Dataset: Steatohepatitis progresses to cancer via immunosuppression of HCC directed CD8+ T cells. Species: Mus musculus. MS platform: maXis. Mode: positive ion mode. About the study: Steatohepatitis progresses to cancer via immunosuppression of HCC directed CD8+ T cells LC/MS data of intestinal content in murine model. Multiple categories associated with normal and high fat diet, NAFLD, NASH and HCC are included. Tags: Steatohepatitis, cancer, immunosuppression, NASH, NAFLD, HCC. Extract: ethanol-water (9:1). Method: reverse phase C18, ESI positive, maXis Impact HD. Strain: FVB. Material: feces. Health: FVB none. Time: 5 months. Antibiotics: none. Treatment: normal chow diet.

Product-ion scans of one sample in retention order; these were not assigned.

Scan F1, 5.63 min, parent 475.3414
mid: 145.0996,161.1315
high: 119.0847,173.1316,175.1503,187.1456,421.3072,439.3185,457.3263,475.3365

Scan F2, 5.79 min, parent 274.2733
low: 115.0569,133.1009,141.0668,184.0430,224.1268,235.1755,238.2010,254.1147
mid: 241.0720
high: 274.2763

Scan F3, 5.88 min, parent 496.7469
low: 257.2301,409.0573,494.3155
mid: 451.0703,476.2346,477.7407,485.7445,486.2454,494.2704
high: 485.2397

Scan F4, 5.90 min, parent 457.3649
mid: 135.1151,409.3441
high: 95.0852,119.0866,159.1166,439.3185,439.3496,455.3131,455.3516,457.3678

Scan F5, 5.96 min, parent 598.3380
low: 147.0606,163.0558,303.1762,595.3533
mid: 180.1048,190.0497,209.0644,598.3331
high: 162.0560,208.0590

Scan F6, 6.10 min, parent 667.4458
low: 231.0872,355.2062,373.2257
mid: 335.1884,337.2334,354.1989,372.2115
high: 353.1981,371.2094,667.4423

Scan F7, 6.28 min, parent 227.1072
low: 117.0718,121.0605,123.0458,149.0531,167.0844,187.0049,194.0749,199.1001
mid: 182.0719
high: 227.1054

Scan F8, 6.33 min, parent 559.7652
low: 176.0934,203.1826
mid: 285.2428,451.0831,504.2643,539.2520,548.7547,549.2609,550.2591
high: 548.2548

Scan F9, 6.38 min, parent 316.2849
mid: 141.0814,158.1150,198.1424,213.1658,256.2655,279.2296,280.2413,298.2626,307.1977
high: 316.2814

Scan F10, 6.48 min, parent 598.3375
mid: 190.0532,349.2971,355.2627,356.2686,529.3243,575.3209,577.3090,595.3596
high: 162.0558,208.0598

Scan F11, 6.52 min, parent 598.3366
low: 562.3080,580.3138
mid: 190.0536,209.0658,299.2635,355.2615,575.3296,576.3284
high: 162.0557,208.0631

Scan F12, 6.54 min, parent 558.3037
mid: 122.0589,140.0700,220.0382,522.2760,556.3525
high: 158.0824,176.0912,285.2429,504.2717,558.2988

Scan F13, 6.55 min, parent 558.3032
mid: 122.0578,140.0656,176.0907,184.0777,286.2393,522.2810,555.2955
high: 285.2407,504.2697,558.3020

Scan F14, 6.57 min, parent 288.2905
mid: 83.0877,95.0812,159.1191,197.1326,241.1996,252.2744,269.2674,271.2856
high: 270.2776,288.2933

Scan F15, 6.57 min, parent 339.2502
low: 201.0480,236.0494,257.1663,287.1667,294.6837,308.2050,337.1844
mid: 306.1984,337.2309
high: 339.2521

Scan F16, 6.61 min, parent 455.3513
mid: 109.1032,171.1163,201.1661,205.1609,421.3458,437.3417,439.3573
high: 133.1034,135.1156,455.3473

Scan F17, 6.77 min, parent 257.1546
mid: 171.0864,184.0931,197.1042,216.1309,233.1289,237.1438,243.1452,246.1453
high: 225.1340,234.1393

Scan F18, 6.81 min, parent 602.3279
mid: 152.0699,294.0760,300.2619,566.3073,584.3210,585.3370
high: 188.0937,299.2590,518.2947,602.3275

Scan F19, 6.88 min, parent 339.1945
low: 166.0241,231.1164,301.3394,306.1719,307.9146,321.2621,326.6914
high: 321.1816,337.2348,339.1900

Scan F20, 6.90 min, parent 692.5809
low: 201.1629,252.2677,253.2709,302.2993,358.2771
mid: 283.2825,301.2956,357.2827
high: 282.2789,300.2905

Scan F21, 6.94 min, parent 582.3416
low: 160.1226,259.1620,299.2581,578.8032
mid: 146.0602,174.0574,193.0705,355.2641,356.2690
high: 192.0668

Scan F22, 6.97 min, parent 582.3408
low: 239.1839,546.3168,561.3066,564.3317,579.3264
mid: 146.0598,174.0555,193.0717
high: 192.0656,355.2618

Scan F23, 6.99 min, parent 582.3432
low: 175.0570
mid: 174.0534,193.0673,299.2631,561.3088,564.3259,580.3456
high: 146.0603,192.0668,355.2618

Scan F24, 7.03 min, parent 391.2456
low: 123.1160,132.0681,149.0274,156.0742,161.0626,189.0533,215.1733,236.1652,368.1512
high: 391.2461

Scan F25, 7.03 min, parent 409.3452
low: 350.2059,361.3502
mid: 85.0842,130.0856,131.0844,138.0215,191.1858,407.3442
high: 84.0799,409.3447

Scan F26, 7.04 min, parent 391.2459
low: 91.0562,123.0826,169.0123,175.1120,286.0547,377.0971,387.1715,389.2632,389.3106
high: 391.2463

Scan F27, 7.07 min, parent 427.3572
mid: 121.0905,145.1002,159.1164,201.1643,389.2752,410.3531,425.2773,425.3359
high: 177.1661,427.3571

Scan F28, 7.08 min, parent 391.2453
low: 84.0817,116.0684,138.0679,145.0776,147.1214,346.0326,350.0771,350.6877,372.1854
high: 391.2459

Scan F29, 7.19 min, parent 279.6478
mid: 95.0868,104.1074,112.9855,136.9284,185.0818,224.1078,240.0995,244.0340,250.1093
high: 184.0757

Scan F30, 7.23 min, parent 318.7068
low: 239.1850,295.6921,308.2043
mid: 239.1605,248.1577,271.2065,299.2002,316.2017
high: 307.2004,307.7007

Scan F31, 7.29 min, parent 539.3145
low: 536.4017
mid: 86.0952,146.9819,337.2728,484.2555,497.3577
high: 104.1081,483.2467,537.3041,539.3138

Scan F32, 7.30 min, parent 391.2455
low: 114.1022,134.0453,174.0570,214.1666,324.1931,371.7461,389.2163,389.2461,389.2974
high: 391.2446

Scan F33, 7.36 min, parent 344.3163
low: 255.2992,269.8721,333.7014,342.2103
mid: 282.2813,283.2781,300.2913,315.1335,324.1374
high: 344.3138

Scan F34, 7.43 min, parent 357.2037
low: 119.0806,149.1344,156.0378,175.1498
mid: 208.1124,253.1901,277.1790,314.1593,329.1705
high: 357.2063

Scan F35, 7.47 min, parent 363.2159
low: 83.0840,131.0824,197.0441,199.1745,219.1231
mid: 150.0295,343.1771,361.2411,361.6776
high: 363.2116

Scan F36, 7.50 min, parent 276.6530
high: 81.0698,123.1143,173.1302,184.0775,205.1590,221.1159,223.1729,234.1021,244.9154,274.0016

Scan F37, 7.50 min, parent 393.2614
low: 149.0275,150.0340,303.1954,374.7526,379.3187,391.2405,391.2897,391.3311
mid: 353.2650
high: 393.2608

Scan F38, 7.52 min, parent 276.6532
mid: 95.0844
high: 137.0557,172.9530,195.1370,216.0994,219.1008,239.2365,242.9140,256.0031,261.0888

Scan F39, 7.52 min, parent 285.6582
mid: 148.9475,167.0460,172.9659,246.9951,268.2986
high: 104.1076,136.9317,184.0698,233.7454,279.0090

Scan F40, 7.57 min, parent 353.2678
low: 95.0870,262.2218,264.2169,306.1597,325.6589,333.2491
mid: 135.1193,279.2245,351.2830
high: 353.2669

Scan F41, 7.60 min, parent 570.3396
mid: 122.0600,140.0697,158.0808,184.0711,313.2717,517.3103,534.3248
high: 176.0941,516.3112,570.3428

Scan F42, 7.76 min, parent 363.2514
low: 124.9992,130.0921,149.0248,156.0663,202.9385,247.1690,279.1317,339.2208
high: 361.2339,363.2486

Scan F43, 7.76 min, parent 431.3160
mid: 157.1034,161.1347,184.0742,253.1978,254.2049,290.1615,413.2985
high: 271.2082,429.7809,431.3164

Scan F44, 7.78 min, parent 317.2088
low: 112.1193,185.0219,240.1273,255.0926,263.2399,272.0226,273.2135,299.2554
mid: 315.1973
high: 317.2113

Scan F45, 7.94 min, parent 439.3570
mid: 109.1004,135.1183,189.1652,245.1891,255.2167,266.2823,273.2227,337.1924
high: 437.3382,439.3580

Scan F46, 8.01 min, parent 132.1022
low: 113.9645
mid: 107.0233
high: 86.0952

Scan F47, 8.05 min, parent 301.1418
low: 130.0960,183.1458,203.1742,258.8798,260.1553,268.1553,289.1566,299.1809,299.2745
high: 301.1445

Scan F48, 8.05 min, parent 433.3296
mid: 161.1321,256.2204,263.2394,415.3222,431.1932,431.2750,431.3304
high: 255.2130,273.2214,433.3275

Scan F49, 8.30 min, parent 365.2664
low: 123.0448,144.9889,163.0765,261.2312,267.0931,284.1671,345.2753,363.2936
mid: 363.2494
high: 365.2661

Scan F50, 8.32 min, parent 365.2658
low: 123.0440,149.0232,163.0782,207.1198,345.2732,346.2766,363.1963,363.3402
high: 363.2513,365.2673

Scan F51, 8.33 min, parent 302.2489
mid: 147.1202,163.1489,224.1515,242.1647,263.1796,280.6889,285.2455,289.6893,292.6948
high: 292.1929

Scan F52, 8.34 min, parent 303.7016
low: 97.9924,233.1574,260.1713,281.1870,289.6931,301.1955
mid: 280.6881,292.6958,293.2000
high: 292.1945

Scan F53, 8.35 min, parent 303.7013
low: 97.9926,242.1606,272.1832,281.1876,289.6942,290.1952,294.1911
mid: 260.1700
high: 292.1939,292.6962

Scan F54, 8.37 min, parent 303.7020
low: 145.0995,147.1151,201.1659,242.1600,281.1857,290.1937
mid: 272.1782,289.6894
high: 292.1930,292.6960

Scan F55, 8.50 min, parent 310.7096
mid: 97.9909,231.1587,249.1680,292.2650,296.6984,300.2040
high: 240.1643,299.2017,299.7034,308.2065

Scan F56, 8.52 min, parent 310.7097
mid: 135.1179,231.1603,249.1657,287.6959,292.2643,299.7031,308.2047,308.7084
high: 240.1624,299.2018

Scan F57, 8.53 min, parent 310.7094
low: 241.1649,308.7123
mid: 231.1597,249.1711,292.2694,296.7034,299.7045,308.2086
high: 240.1638,299.2028

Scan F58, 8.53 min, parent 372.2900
mid: 79.0535,105.0676,157.1026,159.1177,173.1317,187.1434,227.1805,354.2801,370.2788
high: 372.2856

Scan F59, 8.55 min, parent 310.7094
low: 287.6961,290.2037,293.2680,308.2132
mid: 240.1617,249.1682,292.2657,300.2009
high: 299.2023,299.7031

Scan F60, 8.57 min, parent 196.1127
low: 133.0987,167.0198,167.0772,168.0256
mid: 135.1203,149.0111,153.9833,188.1299
high: 131.0015,196.1122

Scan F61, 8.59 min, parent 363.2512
low: 127.0673,159.1159,218.2041,221.0750,229.1978,243.0899,342.7198,359.8497,361.2680
high: 363.2487

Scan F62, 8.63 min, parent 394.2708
mid: 121.1076,135.1204,155.0127,179.1437,223.0573,325.1534,350.1585,356.1195,364.1507
high: 394.2749

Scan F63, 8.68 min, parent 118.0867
low: 118.0619
mid: 118.1233
high: 118.0876

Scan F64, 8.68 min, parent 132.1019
mid: 120.0265
high: 86.0962,132.1042

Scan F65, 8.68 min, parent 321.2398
low: 97.9906,107.0865,123.1201,133.1029,154.9906,309.1972,319.1506,319.3120
mid: 319.2288
high: 321.2373

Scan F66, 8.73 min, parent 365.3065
low: 124.0470,194.1192,309.2868,347.2598,349.2954
mid: 348.3004,363.2503
high: 123.0448,347.2943,365.3032

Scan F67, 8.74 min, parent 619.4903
low: 165.0883,221.8885,222.1055,319.2229,353.2005,460.2179,578.2590,616.4269
mid: 322.2408
high: 321.2409

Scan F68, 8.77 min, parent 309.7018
low: 161.1319
mid: 248.1635,257.1654,286.6873,287.1884,298.6888,307.1966,307.7026
high: 239.1548,298.1926

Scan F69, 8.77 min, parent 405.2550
low: 188.0941,334.1803,350.1945,387.2946
mid: 203.1194,332.1657,333.1624,347.1748
high: 349.1932,405.2569

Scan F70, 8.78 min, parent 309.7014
mid: 230.1493,239.1592,240.1637,248.1618,257.1671,266.1747,295.6856,307.2004
high: 298.1932,298.6958

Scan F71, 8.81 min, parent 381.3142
mid: 95.0854,121.1018,133.1013,175.1454,219.1799,227.1804,231.1720,323.2777,379.3070
high: 381.3109

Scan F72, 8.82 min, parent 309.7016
mid: 145.0997,248.1610,257.1592,295.6866,299.2016,307.6992
high: 239.1547,298.1964,298.6941,307.1993

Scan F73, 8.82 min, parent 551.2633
low: 104.1041,184.0697,408.2276,421.2104,435.2183,450.2445,451.2445,495.2733
mid: 523.2684
high: 551.2657

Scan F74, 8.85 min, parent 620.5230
low: 158.9765,247.1663,292.2329,321.7581,364.9908,400.2718,516.2070
mid: 323.2740
high: 321.2413,322.2713

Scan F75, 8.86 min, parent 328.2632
low: 145.1016,186.2258,248.1680,266.1701,295.6898,307.2020,311.2320,328.2671
mid: 298.1923
high: 326.3783

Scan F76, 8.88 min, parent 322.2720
low: 121.1010,134.9769,136.1066,145.1042,292.1881,297.1879,305.2428,308.6902,320.2681
high: 322.2698

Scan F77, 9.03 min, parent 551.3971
low: 131.0018,149.0139,197.1206,206.1228
mid: 243.1460,337.2066,374.7596,375.2583,551.4031
high: 374.2586

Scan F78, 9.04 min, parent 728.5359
low: 131.0013,243.1463,378.2661
mid: 337.2048,375.2606,551.8961
high: 374.2576,374.7618,377.2679,551.3964

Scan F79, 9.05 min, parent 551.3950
low: 130.9972,149.0146,197.1195,319.1944,338.2072,375.2647
mid: 263.2382,337.2061
high: 374.2587,374.7614

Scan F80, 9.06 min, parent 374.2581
low: 81.0667,130.9982,243.1457,338.2044
mid: 149.0125,167.0227,206.1238,319.1938
high: 337.2049,374.2595

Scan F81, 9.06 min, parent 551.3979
low: 149.0102,319.1931
mid: 131.0013,197.1204,206.1269,337.2074,375.2614,551.4008
high: 374.2575,374.7611

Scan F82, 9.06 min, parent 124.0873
mid: 123.0941,124.0401
high: 124.0883

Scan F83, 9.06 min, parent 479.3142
low: 184.0746,233.1906,258.1466,273.2345,299.2435,327.1872,346.2419,477.3280
mid: 439.3594
high: 479.3129

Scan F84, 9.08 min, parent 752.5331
mid: 221.1202,337.2071,399.2574,575.8943,576.8961,733.5112
high: 374.2569,398.2573,398.7606,575.3970

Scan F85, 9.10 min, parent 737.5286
mid: 245.2263,383.7563,384.2403
high: 263.2363,335.1673,382.2457,383.2480,409.2025,559.3797,560.3780

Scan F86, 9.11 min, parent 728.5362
low: 131.0020,319.1965
mid: 337.2052,375.2615,377.2663,552.4001
high: 374.2589,374.7599,551.3964,551.9002

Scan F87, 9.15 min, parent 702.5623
low: 184.0755,337.2038,374.7643,551.8979
mid: 349.2910,374.2593,378.2726,551.4007
high: 348.2869,377.2666

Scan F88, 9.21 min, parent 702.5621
low: 347.2601,551.8912,699.4732
mid: 184.0757,349.2928,374.2592,378.2716,551.3970
high: 348.2865,377.2658

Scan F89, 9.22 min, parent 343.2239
low: 115.0545,173.1373,194.1559,282.2797,307.2659
mid: 121.1000,261.2220,267.0842,341.2618
high: 343.2271

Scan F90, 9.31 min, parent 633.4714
low: 196.1027,320.2246,334.1553,339.2391,615.4597,631.4612
mid: 319.2229,338.2374
high: 337.2358,633.4661

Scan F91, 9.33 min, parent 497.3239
low: 86.1024,154.9815,156.0140
mid: 98.9861,173.0204,325.3109,423.2956
high: 155.0111,229.0479,497.3211

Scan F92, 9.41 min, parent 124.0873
low: 122.8683,124.1626
mid: 123.0931,124.0401
high: 124.0873

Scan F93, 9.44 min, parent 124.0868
low: 123.9818
mid: 123.0877
high: 124.0387,124.0859

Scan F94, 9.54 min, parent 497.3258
mid: 98.9819,173.0237,322.3460,327.2910,495.2697
high: 155.0089,229.0472,494.3600,495.3419,497.3196

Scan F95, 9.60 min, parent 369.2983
low: 81.0687,201.1361,204.1001,210.0550,299.1931,346.2693,346.7609,348.2614
mid: 367.1914
high: 369.2982

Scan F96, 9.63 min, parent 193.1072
mid: 175.1174
high: 107.0879,149.0094,159.0072,159.1105,177.1212,183.1068,183.9760

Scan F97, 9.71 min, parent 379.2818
low: 109.0988,121.0348,155.0132,248.1550,277.1459,361.2708,376.7739
mid: 377.2699,377.3003
high: 379.2798

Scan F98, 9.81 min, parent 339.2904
low: 81.0695,123.1157,135.1198,247.2401,279.1258,319.1962
mid: 95.0847,337.1703,337.2075
high: 339.2877

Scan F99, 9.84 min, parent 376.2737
mid: 95.0842,121.0674,212.0300,223.0422,321.2093,335.1726,339.2242,357.2318,374.2752
high: 376.2762

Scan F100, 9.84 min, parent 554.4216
mid: 131.0020,244.1541,321.2135,339.2234,376.2309,376.7761,377.2778,552.4058,554.4211
high: 376.2717
